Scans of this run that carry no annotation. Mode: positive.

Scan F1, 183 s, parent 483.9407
abundant [>20%]: 133.087, 177.114, 188.105, 207.057, 221.140, 233.072, 251.079, 277.098, 481.925, 482.261
less abundant [5-20%]: 144.079, 147.038, 160.048, 196.087, 240.112, 262.128, 321.127, 331.176, 481.260

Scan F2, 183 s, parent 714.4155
abundant [>20%]: 89.061, 133.087, 144.080, 166.090, 177.114, 188.103, 210.121, 221.140, 232.130, 283.175, 711.391, 711.896, 712.397
less abundant [5-20%]: 251.090, 712.897

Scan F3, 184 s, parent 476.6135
abundant [>20%]: 89.061, 133.087, 177.114, 221.139
less abundant [5-20%]: 131.073, 144.080, 152.063, 174.073, 181.042, 196.088, 199.092, 207.054, 233.073, 251.083, 277.097, 283.182, 287.149, 347.171, 349.179, 375.199, 391.192, 393.208, 437.233, 463.248

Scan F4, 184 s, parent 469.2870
abundant [>20%]: 89.061, 133.087, 177.114, 221.140, 349.188, 393.210, 437.238
less abundant [5-20%]: 87.043, 102.071, 144.079, 145.098, 173.085, 199.097, 239.150, 243.137, 261.135, 283.177, 287.151, 305.156, 350.181, 394.220, 435.217

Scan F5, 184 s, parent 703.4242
abundant [>20%]: 89.061, 133.087, 177.114, 221.139
less abundant [5-20%]: 131.073, 134.091, 135.092, 144.080, 146.095, 175.100, 178.116, 180.102, 239.145, 265.161, 283.178, 375.202, 523.276, 551.311, 602.021, 644.014
low abundance [<5%]: 89.040, 117.093, 166.091, 177.082, 188.108, 243.117, 309.192, 701.395

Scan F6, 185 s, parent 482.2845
abundant [>20%]: 133.087, 177.113, 207.055, 218.103, 221.138, 233.072, 251.079, 277.095
less abundant [5-20%]: 89.061, 131.071, 144.077, 160.049, 161.067, 174.073, 181.041, 196.087, 239.154, 252.085, 259.083, 303.109, 321.124, 365.153, 375.206, 391.187

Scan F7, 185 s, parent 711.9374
abundant [>20%]: 133.087, 177.112, 221.141, 283.175
less abundant [5-20%]: 89.059, 144.077, 166.099, 168.100, 175.097, 178.113, 188.107, 189.109, 199.099, 207.064, 255.209, 265.173, 309.196, 379.180, 463.244, 507.272, 523.263, 525.278, 569.314, 658.344, 683.377, 701.390

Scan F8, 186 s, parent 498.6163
abundant [>20%]: 133.086, 177.113, 207.055, 233.072, 251.083, 277.098, 496.600, 496.933
less abundant [5-20%]: 144.081, 166.092, 174.074, 188.107, 218.100, 221.141, 287.147, 321.122, 419.227

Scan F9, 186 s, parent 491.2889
abundant [>20%]: 133.087, 174.075, 177.113, 221.140
less abundant [5-20%]: 89.061, 139.053, 144.078, 152.061, 188.101, 196.086, 199.095, 207.054, 233.071, 251.080, 277.093, 283.173, 287.144, 331.175, 391.190, 393.212, 419.223, 435.222, 437.234, 479.243, 481.264

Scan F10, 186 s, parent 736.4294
abundant [>20%]: 89.063, 133.087, 144.079, 166.092, 177.114, 188.105, 210.117, 221.142, 733.405, 733.907, 734.410
less abundant [5-20%]: 131.074, 232.130, 283.176

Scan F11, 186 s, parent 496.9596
abundant [>20%]: 133.086, 144.078, 166.094, 174.074, 177.113, 188.104, 196.086, 207.056, 218.102, 221.139, 233.071, 240.114, 251.082, 277.096
less abundant [5-20%]: 147.041, 152.061, 262.126, 321.124

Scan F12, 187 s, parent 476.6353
abundant [>20%]: 89.061, 133.086, 177.113
less abundant [5-20%]: 87.045, 102.069, 107.075, 115.075, 124.083, 131.072, 133.057, 134.089, 146.095, 147.047, 221.140, 239.150
low abundance [<5%]: 101.071, 113.058, 117.089, 154.063, 189.043, 215.066, 460.111

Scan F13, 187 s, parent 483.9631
abundant [>20%]: 89.060, 133.087, 177.113, 437.232
less abundant [5-20%]: 87.039, 107.073, 124.083, 131.066, 166.089, 168.108, 178.112, 199.094, 221.140, 239.153, 243.125, 285.177, 287.146, 303.146, 305.156, 331.178, 349.181, 350.192, 375.193, 391.190, 393.209, 394.214, 466.141, 481.258

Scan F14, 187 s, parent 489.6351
abundant [>20%]: 89.062, 133.087, 177.113, 283.173
less abundant [5-20%]: 102.069, 139.056, 144.074, 166.099, 174.073, 178.127, 189.040, 199.101, 199.147, 207.056, 221.143, 233.075, 243.128, 251.079, 261.126, 277.096, 287.146, 309.186, 375.197, 419.225, 435.220, 437.243, 479.249, 481.263

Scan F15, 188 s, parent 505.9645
abundant [>20%]: 89.061, 133.087, 174.073, 177.114, 221.141
less abundant [5-20%]: 144.079, 152.061, 166.092, 175.099, 188.102, 196.089, 199.096, 207.054, 218.100, 243.121, 251.081, 277.097, 283.173, 331.170, 375.198, 393.208, 419.224, 435.219, 437.233, 479.246, 481.259

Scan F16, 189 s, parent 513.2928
abundant [>20%]: 133.087, 177.113, 251.080, 511.275, 511.610
less abundant [5-20%]: 89.061, 144.078, 166.094, 188.103, 196.088, 207.056, 218.099, 221.139, 233.071, 240.112, 277.095

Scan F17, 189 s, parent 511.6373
abundant [>20%]: 89.060, 133.087, 144.078, 147.038, 166.092, 177.113, 188.105, 196.087, 207.056, 218.100, 221.137, 233.070, 251.080, 262.125, 277.097
less abundant [5-20%]: 174.075, 496.936

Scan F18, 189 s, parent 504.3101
abundant [>20%]: 89.061, 133.087, 174.075, 177.114, 221.139
less abundant [5-20%]: 131.070, 134.089, 144.078, 152.059, 166.089, 188.105, 196.090, 199.094, 207.055, 218.097, 251.080, 277.102, 283.169, 287.146, 305.155, 331.172, 375.201, 393.208, 419.225, 435.220, 437.240, 481.259

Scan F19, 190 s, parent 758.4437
abundant [>20%]: 89.061, 133.087, 144.080, 177.113, 188.104, 221.140, 755.925
less abundant [5-20%]: 129.103, 131.073, 134.091, 166.089, 178.119, 199.095, 210.118, 243.122, 265.166, 283.181, 284.176, 287.145, 309.188, 331.168, 391.188, 657.362, 755.417, 756.432

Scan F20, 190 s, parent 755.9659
abundant [>20%]: 133.086, 177.114, 221.139, 283.179
less abundant [5-20%]: 89.061, 102.066, 113.060, 115.077, 117.093, 131.069, 134.089, 144.081, 146.097, 159.099, 166.090, 175.098, 177.087, 178.120, 188.102, 210.112, 239.149, 287.142, 347.169, 481.258, 622.031, 639.363, 702.387

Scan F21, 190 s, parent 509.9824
abundant [>20%]: 89.061, 133.086, 177.113, 393.207
less abundant [5-20%]: 102.070, 117.089, 124.082, 131.070, 175.101, 188.103, 199.092, 207.058, 221.138, 233.067, 251.078, 265.164, 277.095, 283.173, 287.148, 331.178, 349.183, 437.234, 481.262
low abundance [<5%]: 134.084, 144.076, 239.148, 391.191, 479.249

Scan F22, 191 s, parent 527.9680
abundant [>20%]: 133.086, 144.079, 177.114, 525.951, 526.283
less abundant [5-20%]: 89.060, 160.047, 166.090, 182.062, 188.103, 189.044, 207.056, 218.101, 221.138, 233.069, 240.112, 251.079, 277.097, 525.285

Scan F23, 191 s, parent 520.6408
abundant [>20%]: 89.062, 133.087, 177.113
less abundant [5-20%]: 131.068, 134.092, 139.053, 144.078, 152.060, 166.091, 174.074, 178.117, 188.103, 196.088, 199.095, 221.140, 251.078, 277.095, 283.177, 287.144, 391.188, 393.208, 435.223, 437.236, 481.262

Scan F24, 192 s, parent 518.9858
abundant [>20%]: 89.060, 133.087, 177.112, 221.140
less abundant [5-20%]: 131.070, 134.093, 144.077, 152.060, 166.090, 174.075, 178.118, 188.105, 196.091, 199.097, 243.120, 251.078, 265.164, 277.093, 283.174, 309.192, 321.121, 331.170, 349.186, 375.196, 393.209, 435.220, 437.236, 481.259

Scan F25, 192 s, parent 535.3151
abundant [>20%]: 89.059, 133.087, 166.091, 177.114, 221.139, 283.175, 481.259
less abundant [5-20%]: 117.092, 144.079, 174.073, 175.095, 188.102, 199.095, 210.115, 232.129, 243.126, 251.084, 287.147, 331.178, 349.184, 393.207, 435.215, 437.233, 463.255, 479.240, 523.264, 525.285

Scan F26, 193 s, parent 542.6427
abundant [>20%]: 133.087, 144.079, 177.113, 540.625, 540.960
less abundant [5-20%]: 147.039, 166.090, 188.106, 210.117, 221.139, 232.132, 251.082, 277.096, 283.172, 526.279

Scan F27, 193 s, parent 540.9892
abundant [>20%]: 133.087, 144.078, 166.093, 177.113, 188.103, 210.118, 221.139, 251.083, 277.096
less abundant [5-20%]: 218.099, 240.114, 525.284

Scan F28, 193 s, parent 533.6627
abundant [>20%]: 133.087, 144.078, 177.114, 221.139
less abundant [5-20%]: 89.061, 152.060, 166.091, 174.073, 178.118, 188.105, 196.089, 199.096, 210.116, 240.113, 251.080, 283.177, 287.144, 331.177, 347.168, 375.196, 393.212, 435.220, 437.233, 481.259, 525.290

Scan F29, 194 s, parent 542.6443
abundant [>20%]: 133.087, 144.079, 177.113, 251.080, 540.625, 540.962
less abundant [5-20%]: 89.061, 166.091, 188.104, 207.055, 210.117, 221.140, 233.070, 277.095, 283.175

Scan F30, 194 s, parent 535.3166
abundant [>20%]: 89.061, 133.087, 144.079, 177.112, 221.140
less abundant [5-20%]: 131.070, 134.090, 152.061, 166.089, 174.074, 188.104, 196.087, 199.095, 239.150, 251.083, 283.175, 287.145, 331.174, 375.200, 391.190, 393.203, 419.226, 435.214, 437.232, 481.263, 507.279, 525.284

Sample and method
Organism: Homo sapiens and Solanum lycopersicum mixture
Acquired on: maXis
Preparation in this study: Extraction in 70/30 MeOH/water, Oasis HLB SPE, resuspension with amitriptyline internal standard. UHPLC on Kinetex C18 or C18 polar columns, Maxis II qTOF, positive mode, triplicate injections.
Run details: extract: 70/30 methanol/water, SPE Oasis HLB; serum percent: 50; material: mixture of human serum (NIST SRM 1950), human fecal extracts and tomato seedling extract
Project: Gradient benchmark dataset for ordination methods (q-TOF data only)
